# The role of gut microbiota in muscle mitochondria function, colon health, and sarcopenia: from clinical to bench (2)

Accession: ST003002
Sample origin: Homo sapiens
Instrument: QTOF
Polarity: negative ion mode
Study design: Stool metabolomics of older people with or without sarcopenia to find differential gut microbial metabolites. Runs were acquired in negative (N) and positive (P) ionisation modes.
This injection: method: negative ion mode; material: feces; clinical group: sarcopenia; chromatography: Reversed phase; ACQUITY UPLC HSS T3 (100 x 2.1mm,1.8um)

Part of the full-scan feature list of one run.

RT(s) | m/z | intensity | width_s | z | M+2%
763 | 178.952 | 1.3e3 | 28 | - | -
763 | 314.872 | 5.6e2 | 5 | - | -
763 | 488.738 | 4.9e2 | 8 | - | -
763 | 95.952 | 3.4e2 | 9 | - | -
764 | 179.882 | 1.1e3 | 17 | - | -
764 | 352.823 | 1.0e3 | 17 | - | -
764 | 87.926 | 5.1e2 | 80 | - | -
764 | 272.828 | 3.7e2 | 19 | - | -
764 | 450.790 | 5.6e2 | 13 | - | -
764 | 212.902 | 4.0e2 | 9 | - | -
765 | 243.844 | 7.8e2 | 15 | - | -
765 | 152.918 | 6.6e2 | 17 | - | -
765 | 314.875 | 5.6e2 | 24 | - | -
765 | 259.838 | 3.7e2 | 7 | - | -
765 | 151.887 | 1.4e3 | 21 | - | -
765 | 80.957 | 4.0e2 | 6 | - | -
765 | 234.871 | 3.7e2 | 14 | - | -
766 | 249.841 | 4.7e2 | 8 | - | -
766 | 390.772 | 4.0e2 | 22 | - | -
766 | 238.889 | 7.7e2 | 9 | - | -
766 | 368.790 | 7.0e2 | 14 | - | -
766 | 367.788 | 6.6e2 | 17 | - | -
766 | 503.701 | 6.1e2 | 14 | - | -
766 | 346.814 | 5.4e2 | 16 | - | -
766 | 196.924 | 3.8e2 | 16 | - | -
766 | 514.892 | 3.0e2 | 5 | - | -
766 | 209.903 | 2.7e2 | 5 | - | -
767 | 374.805 | 6.1e2 | 19 | - | -
767 | 219.851 | 4.6e2 | 6 | - | -
767 | 384.760 | 4.4e2 | 20 | - | -
767 | 218.886 | 3.9e2 | 16 | - | -
767 | 195.877 | 3.6e2 | 11 | - | -
767 | 406.742 | 2.7e2 | 2 | - | -
768 | 287.831 | 4.7e2 | 24 | - | -
768 | 345.808 | 3.2e2 | 6 | - | -
768 | 238.888 | 6.3e2 | 19 | - | -
768 | 218.905 | 5.4e2 | 16 | - | -
769 | 383.754 | 3.3e2 | 6 | - | -
769 | 270.829 | 9.8e2 | 27 | - | -
770 | 389.769 | 6.8e2 | 27 | - | -
